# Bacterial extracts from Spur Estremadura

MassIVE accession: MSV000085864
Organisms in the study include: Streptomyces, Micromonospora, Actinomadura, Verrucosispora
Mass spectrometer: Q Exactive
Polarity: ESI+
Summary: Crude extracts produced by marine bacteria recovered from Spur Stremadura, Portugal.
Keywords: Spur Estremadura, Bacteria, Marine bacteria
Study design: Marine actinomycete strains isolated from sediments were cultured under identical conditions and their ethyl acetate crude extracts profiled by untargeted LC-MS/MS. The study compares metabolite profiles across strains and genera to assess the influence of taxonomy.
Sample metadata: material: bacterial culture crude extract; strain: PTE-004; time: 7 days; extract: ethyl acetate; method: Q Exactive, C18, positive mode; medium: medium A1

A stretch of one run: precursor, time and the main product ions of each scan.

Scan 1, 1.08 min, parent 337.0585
84.960|3
125.071|4
159.028|87
183.008|4
187.023|28
201.018|28
211.017|34
219.029|9
227.011|24
229.028|48
245.022|12
255.006|61
273.017|100
273.059|11
291.040|10
293.960|3
296.034|5
309.051|14
337.057|26

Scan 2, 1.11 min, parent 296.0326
97.076|4
125.071|8
153.066|3
197.001|4
211.016|52
227.011|38
229.027|100
245.022|26
255.006|47
273.016|92

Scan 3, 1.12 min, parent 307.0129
84.045|79
171.014|13
177.064|3
196.985|4
198.980|12
214.995|14
216.990|21
224.979|11
235.001|3
241.986|4
242.990|7
253.882|10
255.880|12
264.006|3
265.960|7
282.017|13
283.875|4
284.031|2
307.012|100

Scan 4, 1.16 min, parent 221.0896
90.977|26
116.071|75
121.065|12
134.081|3
136.075|11
137.046|5
138.091|2
176.092|9
180.102|8
203.081|2
203.117|3
221.089|100

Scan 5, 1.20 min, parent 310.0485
136.062|4
138.092|6
139.086|10
164.094|4
192.064|4
195.022|7
211.017|4
216.990|5
217.993|7
225.032|65
227.977|5
239.012|4
241.027|36
243.042|100
245.987|4
259.037|17
269.021|64
287.032|84

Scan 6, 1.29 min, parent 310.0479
100.076|4
111.092|3
136.062|4
138.092|5
139.087|9
151.086|3
195.021|7
208.058|3
211.016|4
225.032|71
239.012|5
241.027|36
243.043|100
259.037|22
269.022|73
280.148|4
287.032|96

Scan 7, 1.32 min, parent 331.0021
98.985|100
174.992|7
176.989|13
266.873|4
267.131|4

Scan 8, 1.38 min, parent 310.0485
98.097|3
136.062|5
139.087|8
167.081|4
195.021|8
225.032|69
239.011|3
241.027|36
243.043|96
259.038|18
269.022|61
287.032|100
310.050|3

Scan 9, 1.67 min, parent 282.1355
90.977|14
149.023|33
166.072|100
190.072|5
193.049|8
236.077|4
237.075|4
264.072|6
282.133|35

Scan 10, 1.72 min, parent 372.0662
90.977|6
98.985|100
101.061|5
129.054|6
130.059|7
147.065|7
174.992|34
251.000|21
327.008|10

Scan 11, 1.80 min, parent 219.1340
82.946|38
87.045|25
90.949|35
95.086|28
107.086|32
114.056|99
130.066|36
132.066|100
145.102|27
163.112|75
174.056|75
177.127|26
177.956|35
177.968|33
190.110|48
201.164|39

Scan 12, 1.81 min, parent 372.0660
90.977|8
98.985|100
111.045|6
122.927|6
174.992|37
251.000|27
287.021|7
327.009|6

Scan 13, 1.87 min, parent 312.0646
87.044|4
102.092|33
149.024|7
150.077|25
151.061|6
153.102|5
165.054|5
170.984|4
174.112|3
200.995|7
219.006|7
227.048|30
243.043|32
245.058|67
261.054|20
271.037|32
289.048|100

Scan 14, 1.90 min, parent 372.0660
90.977|8
98.985|100
101.060|6
170.116|5
174.992|34
250.999|18
290.816|7
327.008|12

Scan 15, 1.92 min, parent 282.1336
90.977|29
149.023|83
164.093|3
166.072|4
190.072|6
193.049|20
218.067|4
236.077|7
237.075|11
253.882|3
263.901|3
264.073|8
282.134|100

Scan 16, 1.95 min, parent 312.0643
87.045|3
150.077|15
151.062|3
153.103|4
156.970|4
165.055|3
170.985|5
186.980|6
188.996|5
204.991|9
227.047|30
243.043|24
245.058|67
261.053|17
271.037|29
289.048|100

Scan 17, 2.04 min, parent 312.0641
102.092|4
150.078|6
156.969|3
186.980|6
188.995|6
204.990|14
227.048|31
243.043|32
245.058|63
261.053|16
271.038|28
289.048|100
312.065|3

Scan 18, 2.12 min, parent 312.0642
102.091|5
156.970|4
165.054|3
170.985|5
186.980|11
188.995|6
204.990|11
227.048|30
243.043|30
245.058|76
261.053|17
271.010|3
271.037|32
289.048|100

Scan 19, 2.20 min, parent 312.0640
87.044|4
156.969|4
165.055|4
173.000|5
186.021|5
200.995|6
227.047|31
241.027|11
243.043|31
245.058|68
261.053|18
271.037|29
289.048|100

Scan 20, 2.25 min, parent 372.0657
90.977|8
98.985|100
101.060|6
129.055|6
174.992|38
251.001|30
327.007|12
348.949|5

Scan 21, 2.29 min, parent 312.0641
87.045|4
165.054|5
173.001|4
186.021|3
197.001|4
200.995|5
227.048|27
241.027|12
243.042|26
245.058|70
261.053|14
271.037|26
289.048|100

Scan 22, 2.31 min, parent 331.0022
98.985|100
174.992|6
176.989|11
213.967|11
231.978|7
266.873|6
284.883|4
308.046|6

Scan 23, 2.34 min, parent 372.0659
90.978|11
98.985|100
111.046|7
114.052|6
129.055|8
147.065|7
174.992|37
201.024|6
251.001|25
265.755|6
325.874|7
327.006|11

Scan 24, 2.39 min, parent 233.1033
137.046|100
160.039|25
188.070|63
233.103|65

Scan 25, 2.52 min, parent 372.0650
87.001|5
90.977|10
98.985|100
111.045|6
147.065|6
164.812|5
174.992|39
236.108|7
251.001|15
268.009|5
327.007|10

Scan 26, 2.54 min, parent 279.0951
80.949|2
90.977|6
130.086|3
137.046|19
138.050|9
139.037|4
147.091|7
149.023|3
163.048|37
194.941|6
197.891|6
212.952|3
213.923|4
214.922|5
217.957|3
233.103|13
234.106|61
237.907|3
253.881|11
255.880|7
276.897|3
279.095|100

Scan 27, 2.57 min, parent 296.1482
90.977|8
93.105|3
96.045|9
126.155|4
149.023|59
164.093|5
168.943|3
193.050|11
207.982|3
225.932|3
251.092|5
255.085|100
296.149|92

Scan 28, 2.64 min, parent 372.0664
90.977|11
98.984|100
111.044|9
174.992|30
236.106|20
250.999|14
293.080|5
327.009|9

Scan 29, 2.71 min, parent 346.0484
90.977|6
98.985|55
174.992|13
176.989|7
236.114|7
251.000|4
252.998|5
253.881|3
259.016|6
277.027|100
305.022|13

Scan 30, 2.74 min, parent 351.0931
90.977|100
114.055|14
158.060|5
160.133|6
199.045|17
218.175|5
283.105|82
305.087|74
310.084|4
351.098|3

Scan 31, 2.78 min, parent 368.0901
84.960|3
86.060|3
101.060|3
114.092|12
181.134|4
197.001|5
209.128|6
224.996|9
237.068|4
243.006|5
245.022|5
281.058|26
283.074|45
297.054|6
299.067|63
301.084|42
309.053|9
317.078|7
322.083|4
327.064|100
345.074|69
368.092|4

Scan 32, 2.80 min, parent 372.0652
87.044|5
90.977|6
98.061|6
98.985|100
133.086|6
162.800|6
164.093|6
174.992|33
190.053|11
207.111|7
229.106|6
244.083|6
251.000|20
269.993|20
301.051|7
327.008|9
331.061|9

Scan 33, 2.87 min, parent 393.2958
84.081|4
84.960|20
101.060|36
142.123|12
160.133|5
202.144|60
218.175|100
283.096|3
301.107|11
311.091|7
319.117|6
329.102|66
347.112|20
393.296|32

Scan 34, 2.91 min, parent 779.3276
281.058|6
283.073|10
297.052|3
299.069|26
301.084|13
327.063|36
345.074|36
489.178|5
507.190|100
524.194|3
525.200|47
553.195|6

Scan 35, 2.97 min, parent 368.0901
185.001|4
211.016|3
240.991|4
257.021|5
281.058|11
283.074|33
297.053|11
299.069|72
301.084|44
304.067|3
317.079|8
327.063|100
345.074|61
368.090|4

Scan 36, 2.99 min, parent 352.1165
84.960|38
185.154|4
248.088|4
259.096|3
260.098|3
265.086|7
283.067|4
283.096|23
287.090|3
288.095|11
301.107|72
306.132|25
311.091|33
319.116|13
324.142|3
329.102|100
347.113|22

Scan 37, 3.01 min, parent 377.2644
101.060|73
202.144|100
377.264|13

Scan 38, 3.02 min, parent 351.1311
84.960|46
160.133|4
189.043|4
207.054|8
221.069|4
241.086|9
245.070|4
247.085|21
259.096|24
261.099|4
265.095|6
269.080|8
277.107|13
287.091|100
305.100|33
305.127|67
310.107|4
323.138|10

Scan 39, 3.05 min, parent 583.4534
84.081|5
124.112|7
142.122|6
200.164|12
218.175|6
258.206|9
276.217|100
334.259|84
583.453|27

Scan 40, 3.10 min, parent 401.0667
165.971|7
179.987|7
231.036|5
239.982|7
240.990|9
268.985|5
276.019|7
285.031|5
286.039|28
288.019|9
289.027|8
304.014|5
304.050|12
314.034|100
316.014|31
317.021|6
318.029|30
320.044|4
332.047|34
360.040|78
378.051|89
401.070|6

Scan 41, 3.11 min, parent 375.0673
90.977|6
98.985|25
213.103|6
214.991|6
240.991|14
242.987|7
271.016|9
276.018|9
281.106|11
286.040|19
288.019|15
289.026|24
290.014|44
291.023|11
304.049|23
306.046|100
308.026|8
314.034|65
318.030|51
334.041|16
352.052|79
375.067|12

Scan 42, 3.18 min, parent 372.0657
98.985|100
174.992|38
251.000|21
327.008|8

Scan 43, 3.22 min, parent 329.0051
98.985|100
174.992|13
176.989|6
225.160|6
242.186|4
264.873|4
284.197|11

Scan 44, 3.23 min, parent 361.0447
110.072|19
123.079|13
124.087|29
292.045|4
315.042|6
317.058|6
333.053|100
361.047|10

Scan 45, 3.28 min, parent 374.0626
98.985|100
145.068|5
158.060|5
174.992|26
176.989|13
251.000|9
252.997|15
329.005|9

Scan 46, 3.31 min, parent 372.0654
98.985|100
154.074|4
174.992|39
251.000|23
327.008|8

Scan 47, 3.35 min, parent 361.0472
110.072|16
123.079|11
124.087|24
297.130|18
298.117|3
315.043|6
315.140|8
317.058|5
317.139|4
333.053|100
361.046|12

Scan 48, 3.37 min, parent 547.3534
161.096|10
175.112|10
189.127|6
245.190|5
313.107|8
314.110|7
358.255|100
547.352|15

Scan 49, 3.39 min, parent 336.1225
84.960|50
86.097|91
89.060|4
102.971|6
164.093|5
266.047|5
267.050|23
267.101|5
285.112|28
295.046|8
295.096|11
303.122|13
313.107|100
331.118|36
336.125|4

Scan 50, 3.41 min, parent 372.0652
89.060|15
98.985|100
133.086|12
154.074|4
155.077|3
174.992|39
251.000|22
255.001|5
327.009|9
349.080|4

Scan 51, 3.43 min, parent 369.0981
90.977|13
158.964|3
210.008|12
226.004|9
228.019|5
253.998|100
267.006|3
272.009|10
328.071|13
346.082|5

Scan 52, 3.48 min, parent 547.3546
84.960|4
161.096|10
175.112|11
189.127|7
245.190|5
313.107|9
314.110|9
331.117|4
358.255|100
547.353|16

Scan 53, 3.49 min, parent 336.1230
84.960|41
86.097|100
102.971|4
164.093|4
267.050|4
267.101|4
285.112|26
295.095|9
303.123|13
313.107|77
331.117|20

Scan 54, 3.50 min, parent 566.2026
124.076|15
154.074|9
167.130|10
210.008|10
226.003|16
239.011|5
253.998|100
267.006|8
271.039|5
272.009|15
282.066|14
285.017|5
285.054|6
296.046|7
310.060|14
328.072|14
356.066|68
374.076|5
474.192|16
492.201|5
510.214|8
538.207|15

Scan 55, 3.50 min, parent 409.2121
216.099|100
247.085|9
265.096|3
305.127|11
363.169|57

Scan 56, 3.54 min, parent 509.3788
84.081|10
98.097|3
101.060|67
102.092|7
124.112|5
142.123|42
144.102|6
160.133|100
202.144|70
218.175|17
260.186|6
276.216|12
316.248|6
318.227|7
334.259|63
376.269|35
509.380|62

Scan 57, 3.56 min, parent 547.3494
89.060|3
161.096|12
175.112|10
189.127|6
245.190|6
274.160|3
313.107|6
314.109|6
358.255|100
547.354|18

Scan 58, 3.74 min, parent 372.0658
98.985|100
174.992|38
251.000|23
327.008|9

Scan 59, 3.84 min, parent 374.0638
85.076|4
89.060|23
98.985|100
112.076|9
149.023|76
174.992|25
176.989|13
213.962|3
237.076|11
244.078|4
251.000|9
252.997|11
257.017|5
305.078|8
306.122|12
329.007|9
329.161|3
333.073|5
351.109|4

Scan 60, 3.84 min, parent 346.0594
89.060|4
90.977|5
98.985|100
149.023|6
150.027|8
151.029|4
152.031|3
174.992|24
176.989|11
251.000|6
252.997|11
253.881|3
318.061|23
329.004|5
